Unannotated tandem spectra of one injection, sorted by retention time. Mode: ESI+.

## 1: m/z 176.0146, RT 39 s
158.0038: 1000
156.9642: 805
106.9937: 586
161.0708: 414
124.9995: 402
78.9997: 368
158.9523: 345
103.0495: 333
121.0623: 299
145.0319: 287
122.0209: 264
97.0167: 253
135.8670: 253
157.0793: 253
160.0690: 253
138.9454: 230
146.0227: 218
152.9980: 207

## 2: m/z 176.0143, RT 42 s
176.0126: 1000
106.9948: 822
164.9812: 452
125.0008: 343
139.0011: 343
147.0371: 274
97.0081: 192

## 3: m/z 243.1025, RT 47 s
243.1046: 1000
189.0547: 428
131.0515: 234
229.0844: 113
177.0519: 70
202.9536: 69
203.0704: 65
229.1513: 63
187.0447: 49
201.0581: 45
169.0672: 44
185.0595: 43
188.0448: 41
159.0493: 39
173.0590: 39
176.0448: 39
216.0722: 39
213.0604: 38

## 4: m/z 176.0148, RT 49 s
156.9611: 1000
130.0901: 879
150.0137: 845
176.0139: 707
134.0063: 517
166.9896: 517
130.9646: 448
147.0461: 397
158.0045: 397
160.9893: 397
145.0319: 379
125.0026: 328
132.0016: 293
173.9863: 259

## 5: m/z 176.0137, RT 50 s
176.0139: 1000
165.9980: 302
167.0132: 292
138.9534: 283
116.9890: 255
148.9469: 255
124.9993: 245
150.0099: 217
150.0435: 217
84.9574: 208
156.9733: 208
141.0509: 198
159.0580: 198
151.9325: 189
158.0038: 189
166.0911: 189
134.0081: 142

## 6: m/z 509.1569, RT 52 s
281.0793: 1000
299.0914: 681
251.0665: 319
177.0546: 234
282.0847: 136
269.0746: 123
343.6834: 111
259.0962: 98
448.8822: 98
228.0721: 88
265.0851: 88
123.9250: 83
141.9750: 83
292.2542: 80
254.7728: 73
205.0252: 70
293.1061: 70
498.4914: 70

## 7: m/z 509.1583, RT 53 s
281.0795: 1000
299.0836: 289
251.0665: 266
283.1014: 203
177.0555: 149
269.0800: 144
322.1089: 114
402.4643: 106
281.0333: 104
201.0889: 96
389.8963: 94
359.2570: 86
399.8518: 84
470.9831: 84
251.0293: 71
186.0475: 68
339.0422: 68
375.7206: 68

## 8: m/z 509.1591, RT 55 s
281.0791: 1000
299.0899: 408
251.0701: 405
177.0547: 291
269.0769: 142
282.0872: 134
252.0755: 122
175.8485: 104
250.0993: 101
162.9965: 91
225.9505: 89
308.1540: 84
394.3088: 84
300.0889: 81
233.0802: 78
164.0830: 76
184.0637: 73
420.0327: 71

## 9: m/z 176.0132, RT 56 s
156.9620: 1000
158.0081: 758
176.0152: 682
86.0192: 591
134.0238: 561
160.9917: 424
170.9583: 394
121.9985: 364
135.9746: 364
164.9827: 364
172.9699: 349
157.9766: 318
99.0433: 303
170.9387: 303
150.0492: 288
129.0200: 258
128.9485: 242
158.9558: 242

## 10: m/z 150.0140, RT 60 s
150.0146: 1000
132.0042: 274
105.0327: 95
122.0219: 93
84.9598: 91
130.9702: 75
144.9797: 69
123.0274: 60
102.9686: 58
107.9969: 58
133.0065: 58
101.0254: 54
118.0111: 52
117.0747: 46
131.9626: 44
115.0742: 42
145.0099: 26

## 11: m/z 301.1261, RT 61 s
301.1261: 1000
259.0941: 379
189.0552: 207
133.0324: 111
282.0879: 108
146.0642: 99
127.0535: 96
288.0800: 96
177.0238: 89
267.0631: 89
128.9781: 80
177.0401: 80
281.1015: 80
148.0604: 76
241.0841: 76
159.9989: 73
203.0574: 73
227.0732: 73

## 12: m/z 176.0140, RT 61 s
176.0173: 1000
156.9714: 623
89.0161: 565
148.9770: 551
173.0468: 522
145.0279: 493
125.0582: 435
150.0106: 406
117.0332: 333
168.0378: 319
158.0063: 304
171.0193: 304
106.0229: 290
132.0066: 290
159.9741: 275
148.0175: 261
158.9616: 246

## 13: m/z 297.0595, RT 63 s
297.0566: 1000
229.0934: 194
273.9759: 140
226.9049: 136
262.9165: 132
99.0837: 120
257.0264: 109
205.0385: 93
207.0308: 89
272.9176: 89
145.0487: 85
193.0475: 81
250.9365: 81
215.0550: 70
278.8975: 70
249.1211: 66
272.8709: 66
295.1282: 66

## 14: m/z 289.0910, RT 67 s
289.0884: 1000
251.0727: 256
129.0926: 213
105.0291: 207
245.1200: 203
267.0009: 203
229.0860: 190
243.1061: 171
243.0524: 148
211.0668: 134
89.0602: 115
152.0758: 115
254.9219: 111
287.1153: 108
147.0284: 105
248.9823: 105
123.0494: 102
193.0038: 98

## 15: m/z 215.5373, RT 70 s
105.0340: 1000
128.0701: 186
195.0228: 167
113.0606: 154
116.9920: 149
205.0426: 145
182.0567: 131
158.9938: 127
184.0646: 118
206.9842: 118
146.0613: 113
161.0110: 109
172.0711: 109
194.0770: 104
98.9757: 86
170.0746: 86
131.0734: 54

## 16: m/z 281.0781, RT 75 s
281.0773: 1000
168.1069: 188
201.1318: 179
193.0443: 174
241.2718: 152
191.0515: 143
220.9655: 143
279.1443: 143
194.0434: 138
215.0860: 138
147.0449: 134
218.0876: 134
131.0056: 130
263.0194: 130
151.9991: 125
156.9792: 125
170.9792: 125
203.9729: 125

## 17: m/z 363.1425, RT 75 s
278.1147: 1000
361.1132: 816
363.1438: 684
304.0921: 544
86.0359: 260
147.0413: 257
85.0274: 231
237.0298: 202
305.0974: 187
317.1185: 181
260.0984: 178
307.0576: 178
279.1201: 172
199.1028: 140
246.0818: 140
278.0566: 140
267.0614: 123
151.0423: 120

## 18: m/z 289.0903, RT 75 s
289.0927: 1000
229.0870: 211
213.0484: 185
219.0637: 174
269.0750: 174
285.0174: 174
251.0682: 148
207.9897: 141
152.0334: 126
114.9485: 119
173.1022: 119
235.1168: 111
105.0307: 107
215.0546: 104
217.0877: 104
98.9763: 100
161.0529: 100
228.0555: 100

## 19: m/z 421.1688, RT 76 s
421.1692: 1000
363.1224: 45
419.1107: 42
259.0875: 39
160.0748: 37
321.0942: 35
233.0655: 30
216.0903: 29
145.0531: 29
379.0550: 28
95.0874: 26
287.0976: 26
341.0879: 25
126.0599: 24
310.6609: 23
84.0810: 21
161.0294: 21
299.0434: 21

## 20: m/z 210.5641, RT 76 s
186.9650: 1000
159.0035: 947
161.0547: 573
146.0686: 533
133.0690: 453
185.0519: 453
176.0500: 440
204.9738: 427
140.9845: 413
143.0099: 413
182.9887: 413
200.9831: 413
129.0218: 400
197.0625: 400
163.1463: 387
83.0871: 360
153.0568: 347
193.8780: 347

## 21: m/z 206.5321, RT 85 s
105.0354: 1000
178.0530: 838
188.0729: 310
163.0368: 275
187.0802: 261
169.0060: 246
195.0235: 246
192.0143: 218
137.0961: 197
189.0708: 197
150.9927: 183
98.9781: 176
133.0700: 176
118.9549: 169
200.9641: 169
83.0848: 162
158.9868: 162
184.9661: 141

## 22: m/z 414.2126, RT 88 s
136.0617: 1000
414.2147: 923
412.1443: 769
412.0980: 697
177.0575: 502
174.0790: 434
237.0282: 249
105.0352: 226
117.0031: 222
147.0440: 195
163.0753: 190
127.0386: 181
214.0354: 181
175.0639: 167
292.0580: 167
109.0299: 163
325.0867: 163
367.1665: 163

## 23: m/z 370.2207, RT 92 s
177.0556: 1000
145.0332: 308
327.1618: 273
370.2224: 250
178.0588: 113
197.0133: 107
127.0397: 106
105.0316: 104
146.0328: 98
117.0333: 94
147.0412: 89
158.9978: 87
315.1082: 86
308.2209: 83
130.0849: 77
267.0038: 74
201.0111: 66
215.0325: 63

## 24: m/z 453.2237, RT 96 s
453.2266: 1000
206.0452: 688
160.0751: 302
229.0884: 261
177.0529: 157
148.0760: 154
127.0410: 144
207.0521: 130
178.0569: 121
123.0853: 106
109.0283: 102
241.1486: 102
191.1203: 93
290.1406: 93
178.0879: 84
451.2263: 84
417.1743: 82
160.0338: 79

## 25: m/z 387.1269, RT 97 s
177.0554: 1000
387.1247: 327
145.0297: 271
178.0605: 102
149.0625: 76
117.0346: 63
225.0354: 49
301.1208: 43
125.0953: 38
385.1403: 36
343.1486: 35
343.1313: 35
85.0291: 34
147.0409: 33
208.1473: 33
105.0319: 31
122.0614: 29
146.0345: 28

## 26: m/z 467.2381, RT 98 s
467.2404: 1000
160.0772: 375
164.0822: 116
166.0878: 116
191.1140: 116
404.1762: 114
391.0297: 110
220.0980: 106
205.1349: 96
287.0419: 92
464.2151: 92
136.0349: 90
184.0787: 88
465.2045: 88
138.0956: 84
154.0538: 80
177.0555: 78
202.0895: 78

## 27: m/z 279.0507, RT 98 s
105.0321: 1000
279.0509: 249
275.0842: 245
211.0065: 185
213.0572: 129
258.0613: 129
147.0448: 120
245.0312: 120
217.9904: 112
254.9516: 112
141.0614: 107
95.0536: 103
246.0119: 103
268.9985: 103
177.0548: 94
219.0230: 94
148.9917: 90
189.0403: 90

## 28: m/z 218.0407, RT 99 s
105.0326: 1000
158.9962: 176
174.9805: 126
183.0624: 126
142.9996: 116
206.9816: 116
205.0561: 112
98.9735: 109
171.0623: 105
95.0482: 99
116.9854: 97
188.9712: 95
161.0350: 78
212.9684: 76
137.0298: 66
211.0156: 64
106.0386: 60
187.0581: 60

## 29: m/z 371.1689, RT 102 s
177.0554: 1000
371.1653: 679
147.0451: 619
268.0815: 298
327.1566: 189
250.0757: 154
231.0524: 122
119.0483: 111
106.0287: 98
124.0378: 94
178.0595: 89
145.0328: 87
325.1192: 87
241.0685: 78
203.0773: 73
353.0992: 73
369.1153: 73
210.1506: 71

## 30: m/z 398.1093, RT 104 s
132.0450: 1000
150.0570: 514
231.0519: 475
177.0558: 327
145.0486: 210
145.0269: 184
85.0269: 175
109.0281: 166
222.1132: 143
382.1540: 129
159.0263: 108
127.0364: 106
381.1840: 94
135.9892: 92
121.0991: 88
327.0727: 83
180.0554: 81
249.0580: 81

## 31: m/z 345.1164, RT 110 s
345.1151: 1000
343.1754: 136
311.0826: 131
146.0570: 129
326.0734: 115
243.1751: 113
125.0612: 91
145.0491: 91
181.1035: 91
149.0960: 84
301.1379: 84
334.1042: 81
297.0562: 79
313.0794: 79
257.1260: 72
218.1066: 70
245.0036: 70
163.0793: 68

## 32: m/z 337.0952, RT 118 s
337.0938: 1000
147.0444: 133
177.0580: 103
181.0758: 80
195.0484: 77
257.0467: 75
318.1341: 66
223.0719: 61
145.0535: 59
266.0321: 56
266.0593: 56
217.0671: 54
332.9370: 54
200.0974: 53
119.0485: 51
299.0830: 51
225.0694: 50
231.0543: 50

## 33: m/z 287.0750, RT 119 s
287.0745: 1000
229.0855: 130
257.0626: 125
170.0342: 116
275.0681: 116
274.0694: 102
185.0360: 86
195.0207: 86
245.0567: 86
200.0417: 83
283.1034: 83
168.0999: 80
76.0227: 78
148.0852: 78
203.0568: 78
119.0434: 69
175.1203: 69
221.0404: 69

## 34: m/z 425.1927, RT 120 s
425.1882: 1000
147.0906: 161
245.1191: 91
287.0745: 89
403.0894: 88
266.1422: 81
365.1480: 80
376.2118: 75
423.0972: 66
207.0694: 64
411.2032: 63
201.0389: 59
342.0821: 56
203.0684: 55
170.0836: 53
229.0624: 53
296.0416: 52
378.1345: 52

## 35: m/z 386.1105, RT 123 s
138.0555: 1000
120.0439: 917
207.0657: 606
386.1102: 380
282.0985: 223
231.0513: 218
147.0453: 193
368.0947: 179
175.0347: 154
211.0611: 154
109.0265: 151
85.0293: 141
151.0753: 127
183.0618: 127
350.0935: 127
177.0544: 124
208.0757: 124
145.0489: 121

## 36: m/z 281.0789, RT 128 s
260.0948: 1000
281.0771: 417
145.0485: 203
93.0727: 169
258.0402: 169
193.0429: 150
263.1327: 147
239.1881: 128
121.0981: 120
205.1353: 120
261.0970: 120
271.7667: 120
219.0146: 117
146.9955: 109
206.0117: 109
163.0637: 105
251.0177: 105
146.9165: 102

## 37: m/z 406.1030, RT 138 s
406.1042: 1000
303.0860: 389
127.0368: 325
85.0264: 246
145.0490: 236
395.0670: 225
377.0613: 196
359.0475: 193
324.0762: 179
139.1091: 175
179.0216: 175
171.1190: 157
103.0358: 150
121.1052: 146
249.0532: 146
161.0116: 143
87.0514: 139
274.0735: 139

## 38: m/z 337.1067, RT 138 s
337.1041: 1000
326.0689: 888
266.0424: 281
317.0590: 277
203.0779: 219
98.9769: 210
231.0503: 210
294.1174: 210
316.1130: 196
168.9837: 174
174.1106: 165
249.0568: 161
229.1108: 152
255.0909: 152
296.0735: 138
303.1122: 134
151.0577: 130
166.9881: 130

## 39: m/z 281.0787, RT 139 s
281.0822: 1000
264.0130: 187
271.1025: 187
265.0869: 178
270.1039: 164
195.1447: 160
117.0693: 151
95.0482: 132
262.0282: 132
206.0470: 128
241.0376: 128
251.1082: 123
153.0174: 119
259.0463: 119
116.9832: 114
149.0348: 114
87.0434: 110
215.0251: 110

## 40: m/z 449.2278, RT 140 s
449.2282: 1000
165.0914: 256
119.0865: 133
167.1081: 101
271.1899: 92
147.0768: 90
149.0973: 85
241.1458: 73
87.0400: 72
109.1037: 70
285.1858: 70
177.1258: 68
206.0789: 68
229.0912: 66
217.1510: 65
269.1143: 65
133.0667: 61
289.0457: 60

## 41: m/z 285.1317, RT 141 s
285.1343: 1000
191.0554: 104
282.0305: 104
161.0375: 98
175.0441: 93
145.1005: 85
149.0962: 85
207.0657: 79
243.0576: 74
185.0466: 71
228.0643: 71
234.1206: 71
107.0837: 66
215.0609: 63
197.0991: 60
214.0486: 60
226.0475: 60
234.7370: 60

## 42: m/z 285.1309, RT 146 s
285.1324: 1000
243.0877: 120
175.0399: 108
168.2117: 75
276.0997: 69
270.1114: 67
274.0913: 67
220.0430: 65
177.0075: 61
204.0889: 59
121.0285: 57
85.0647: 55
203.0192: 55
243.0191: 55
246.9797: 55
107.0877: 53
214.9583: 53
170.9970: 51

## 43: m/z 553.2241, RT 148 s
553.2285: 1000
467.1897: 520
468.1955: 195
449.1758: 101
177.0542: 100
287.0551: 80
551.2481: 63
245.0672: 58
551.2100: 58
119.0486: 54
184.0094: 51
407.1787: 50
427.1595: 46
467.0703: 42
185.0454: 40
202.0579: 39
207.0661: 39
393.0489: 39

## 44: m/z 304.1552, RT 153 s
259.0985: 1000
231.0681: 196
282.1025: 182
272.0853: 178
264.0309: 160
275.0757: 156
260.0894: 151
275.0513: 151
95.0883: 147
155.0714: 147
222.0316: 147
294.9452: 147
138.0921: 142
181.0913: 142
281.0771: 138
201.0155: 133
216.1457: 133
122.0653: 129

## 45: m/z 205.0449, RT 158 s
205.0449: 1000
105.0685: 355
197.0522: 132
111.0434: 125
171.0505: 98
158.9976: 85
192.0561: 83
187.1120: 67
177.0070: 63
149.0347: 50
126.0336: 45
144.9804: 45
172.0533: 45
162.0514: 43
157.0176: 42
161.0521: 42
171.0188: 42
195.0158: 42

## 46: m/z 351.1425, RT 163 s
271.0615: 1000
351.1450: 500
318.0695: 391
327.0743: 319
247.1307: 292
272.0628: 160
341.0728: 151
219.0195: 109
295.1237: 93
265.1411: 72
237.0344: 71
221.0341: 62
127.0037: 60
349.1417: 55
313.1269: 50
309.0664: 47
345.0254: 47
209.1167: 42

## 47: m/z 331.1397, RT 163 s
271.0617: 1000
127.0407: 158
231.0508: 143
81.0330: 132
127.0225: 105
237.0286: 103
225.1458: 93
85.0278: 87
143.0023: 85
177.0093: 84
203.0346: 79
329.1600: 79
183.0545: 74
207.1409: 72
211.7804: 72
295.1266: 72
137.0650: 69
201.0073: 69

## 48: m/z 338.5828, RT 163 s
271.0607: 1000
319.1102: 227
181.0609: 203
316.1009: 203
335.1081: 203
337.0281: 203
285.1283: 193
297.0842: 193
144.9604: 184
201.0081: 175
324.1004: 165
272.0715: 160
317.2748: 160
234.9913: 151
286.0674: 146
218.9536: 142
229.0805: 142
328.1183: 142

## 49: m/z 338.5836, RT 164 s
271.0594: 1000
337.0691: 852
95.0789: 511
270.8810: 454
176.0444: 443
300.3513: 443
81.0744: 432
188.9909: 432
270.1183: 409
174.0427: 386
246.0606: 375
319.8915: 375
207.0994: 364
297.8375: 364
306.1090: 364
315.0769: 352
270.0659: 341
121.0666: 329

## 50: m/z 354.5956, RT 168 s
343.0872: 1000
334.0880: 950
303.0908: 928
325.0764: 579
177.0545: 392
203.0205: 309
304.0911: 223
153.0198: 209
219.0153: 191
341.0277: 187
301.0712: 166
260.0446: 144
178.0572: 137
288.0550: 133
110.9800: 130
177.0117: 122
179.0284: 122
258.0587: 122

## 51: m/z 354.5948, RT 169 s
325.0754: 1000
343.0894: 903
303.0789: 433
153.0185: 362
178.0571: 206
334.0832: 192
85.0274: 180
344.0911: 170
304.0856: 168
203.0249: 154
334.0534: 154
161.0102: 135
253.0063: 125
177.0557: 111
221.0495: 97
273.0191: 97
237.0290: 85
287.0494: 80

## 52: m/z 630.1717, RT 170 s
303.0865: 1000
630.1736: 487
449.1445: 189
304.0907: 185
395.0683: 167
177.0560: 160
476.1200: 158
153.0171: 141
611.1950: 137
465.1434: 123
377.0553: 122
85.0285: 115
301.0737: 107
331.0977: 86
129.0545: 77
147.0634: 67
331.0684: 66
477.1211: 58

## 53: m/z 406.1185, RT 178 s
297.1016: 1000
279.0916: 300
383.1033: 259
315.1120: 184
298.1028: 174
269.1068: 70
261.0797: 58
175.0462: 52
270.1104: 47
384.0961: 43
251.0965: 41
280.0956: 38
229.0992: 36
213.0432: 34
365.0985: 33
210.0226: 32
325.0555: 31
347.0607: 30

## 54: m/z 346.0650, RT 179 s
346.0671: 1000
149.0620: 871
223.1298: 688
245.1124: 594
332.0533: 571
297.1030: 465
324.0768: 424
243.1716: 347
265.0381: 341
261.0431: 318
219.0201: 306
269.0490: 300
205.1173: 288
185.0811: 282
334.0602: 271
201.0679: 259
224.1370: 259
259.0463: 259

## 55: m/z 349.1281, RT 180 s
349.1242: 1000
245.1133: 631
98.9769: 346
182.0777: 246
109.0656: 228
178.0522: 180
324.1509: 175
300.1106: 171
270.1415: 167
192.9702: 145
110.9738: 140
186.0832: 140
192.0938: 140
201.1676: 140
298.1563: 136
229.0894: 132
191.0243: 127
222.9897: 123

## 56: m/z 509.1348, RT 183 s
509.1334: 1000
207.0673: 731
281.0761: 298
251.0690: 253
377.0511: 204
175.0384: 197
395.0670: 174
494.1792: 139
299.0898: 126
208.0691: 109
507.2002: 109
165.0903: 106
269.0815: 95
147.0394: 88
109.0332: 87
355.0844: 77
153.0178: 73
177.0545: 68

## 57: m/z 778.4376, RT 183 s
778.4389: 1000
207.0664: 276
347.0814: 112
237.1321: 102
351.2207: 96
212.1436: 88
225.0442: 80
485.2000: 80
403.1436: 62
510.2483: 61
177.0596: 60
577.2986: 60
390.1114: 58
179.1122: 56
502.8480: 56
776.3279: 54
224.0900: 53
434.1509: 53

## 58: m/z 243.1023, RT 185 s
189.0530: 1000
243.1045: 850
131.0475: 310
213.0582: 209
187.0414: 167
159.0455: 160
175.0424: 129
218.7869: 125
111.0431: 115
145.1073: 115
187.0806: 115
215.0748: 115
195.0505: 112
228.1076: 112
228.0824: 105
229.0832: 98
177.0368: 94
135.0836: 91

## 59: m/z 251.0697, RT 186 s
251.0674: 1000
220.0670: 224
85.0289: 220
230.0806: 165
126.0832: 145
149.0909: 141
186.0658: 129
247.0845: 125
212.9650: 122
233.1472: 114
81.0687: 110
136.0993: 110
229.0759: 110
192.0271: 102
137.0929: 98
87.0068: 94
147.1172: 94
177.0063: 94

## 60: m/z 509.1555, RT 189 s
281.0810: 1000
251.0704: 490
269.0804: 188
207.0651: 186
177.0506: 154
265.0850: 152
299.0972: 133
251.0412: 129
138.0576: 125
282.0917: 123
282.0713: 118
299.0474: 102
487.1128: 102
195.0661: 99
293.0998: 99
85.0265: 97
178.0446: 93
252.0755: 93

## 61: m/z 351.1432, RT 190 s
351.1411: 1000
247.1304: 729
349.1455: 386
243.0593: 172
248.1388: 133
274.9076: 94
349.0532: 80
264.0533: 77
136.1268: 75
257.1901: 75
269.9933: 75
299.9156: 75
342.1176: 72
127.0013: 70
197.1273: 70
243.0984: 70
349.0950: 70
185.0713: 68

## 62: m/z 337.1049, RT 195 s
337.1016: 1000
177.0555: 128
207.0669: 109
305.0817: 77
326.0799: 73
177.1625: 71
231.0870: 71
273.1399: 69
121.0659: 67
136.0373: 67
273.0886: 61
282.0885: 59
133.1057: 56
254.0951: 54
304.0136: 54
234.0897: 52
239.0186: 52
258.0955: 52

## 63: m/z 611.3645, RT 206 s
327.2896: 1000
309.2791: 549
307.2643: 492
345.2991: 368
291.2654: 363
207.0672: 327
127.0386: 290
289.2525: 270
303.0843: 245
149.1350: 227
165.1263: 216
273.2577: 197
95.0845: 195
153.1280: 191
301.0699: 188
123.1131: 182
271.2385: 179
177.0548: 175

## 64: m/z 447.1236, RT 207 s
447.1236: 1000
271.1283: 187
83.0499: 159
350.8756: 159
339.1034: 152
395.0681: 149
377.0577: 142
235.1326: 138
228.0265: 135
379.2284: 128
429.2008: 118
438.1264: 118
426.1306: 114
117.0695: 111
283.0421: 111
177.0545: 107
229.0823: 107
279.0949: 107

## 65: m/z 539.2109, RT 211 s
539.2141: 1000
281.0793: 991
453.1758: 561
537.2619: 452
454.1800: 362
507.5063: 254
299.0890: 235
167.0291: 198
336.1462: 183
510.0039: 173
498.4962: 167
121.0989: 155
229.0875: 152
289.0573: 146
275.1970: 139
435.1584: 139
436.1702: 139
165.0575: 136

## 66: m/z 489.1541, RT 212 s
242.0816: 1000
259.0980: 486
480.1494: 456
489.1548: 369
377.0507: 254
85.0279: 208
243.0888: 174
177.0501: 145
227.0605: 139
137.0609: 132
265.0827: 128
93.0720: 126
486.2356: 126
107.0532: 121
229.0871: 119
395.0700: 119
336.0487: 111
481.1443: 111

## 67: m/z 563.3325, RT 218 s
563.3325: 1000
160.0756: 189
337.1053: 85
259.0997: 79
177.0550: 59
229.0827: 50
134.0632: 48
207.0629: 48
215.1067: 44
450.1729: 40
202.0845: 36
301.0701: 35
457.1470: 33
143.0668: 32
512.0363: 32
291.0807: 31
399.2242: 31
413.1728: 31

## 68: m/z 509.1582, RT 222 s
281.0805: 1000
251.0632: 460
507.2239: 406
299.0833: 357
429.1850: 241
149.0974: 210
269.0742: 205
282.0886: 179
209.0099: 170
480.4687: 161
240.0647: 156
335.0939: 156
407.9927: 156
322.1020: 152
351.6537: 152
252.0712: 147
227.0898: 143
269.1098: 143

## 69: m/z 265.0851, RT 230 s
241.0945: 1000
172.9943: 860
244.0993: 767
219.0781: 674
83.0840: 651
246.0646: 628
223.0948: 605
128.9457: 581
195.0140: 581
258.9976: 581
199.0414: 558
204.0786: 558
175.1104: 488
115.0383: 442
152.0034: 442
205.0753: 442
208.0882: 419
229.1393: 419

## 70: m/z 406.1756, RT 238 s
165.0905: 1000
397.1764: 554
406.1753: 320
363.1845: 200
251.1565: 197
397.6769: 180
400.2011: 177
187.0604: 171
282.1490: 157
353.2019: 143
137.0933: 126
257.0275: 120
400.6701: 120
364.1306: 109
259.0898: 106
166.0976: 100
249.0143: 94
302.1693: 94

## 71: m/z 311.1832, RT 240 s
311.1829: 1000
289.0805: 151
275.0783: 148
309.1352: 142
109.0312: 104
215.0631: 104
251.0765: 101
290.1122: 101
182.0805: 95
221.0429: 95
84.9651: 89
99.0438: 89
109.1030: 89
270.0470: 89
255.9183: 83
266.0406: 83
269.0753: 83
165.0123: 74

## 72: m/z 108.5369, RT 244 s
87.0036: 1000
96.0109: 304
104.0206: 184

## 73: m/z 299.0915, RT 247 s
286.0464: 1000
137.0237: 869
231.1109: 869
227.0504: 721
258.0540: 721
193.0821: 606
299.0905: 606
237.0347: 558
259.0561: 524
292.1888: 524
263.7327: 492
272.1067: 443
281.1429: 426
187.1530: 394
250.9436: 394
266.9475: 394
284.0705: 377
286.1521: 361

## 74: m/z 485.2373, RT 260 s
485.2384: 1000
399.2006: 688
400.2036: 137
381.1843: 107
267.1230: 47
313.1377: 30
339.1825: 30
259.1046: 29
295.1214: 27
427.1577: 23
431.1989: 23
399.1240: 21
115.0714: 20
158.1114: 20
382.1939: 20
161.0477: 18
125.0993: 17
420.1436: 17

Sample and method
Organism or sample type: Citrus sinensis
Acquired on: maXis 4G
Preparation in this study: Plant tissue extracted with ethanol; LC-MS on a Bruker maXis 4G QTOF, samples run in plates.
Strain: Parson Brown
Genotype: rootstock: Sour Orange
Hlb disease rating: 3
Health: Non-Survivor
Material: Leaf
Title: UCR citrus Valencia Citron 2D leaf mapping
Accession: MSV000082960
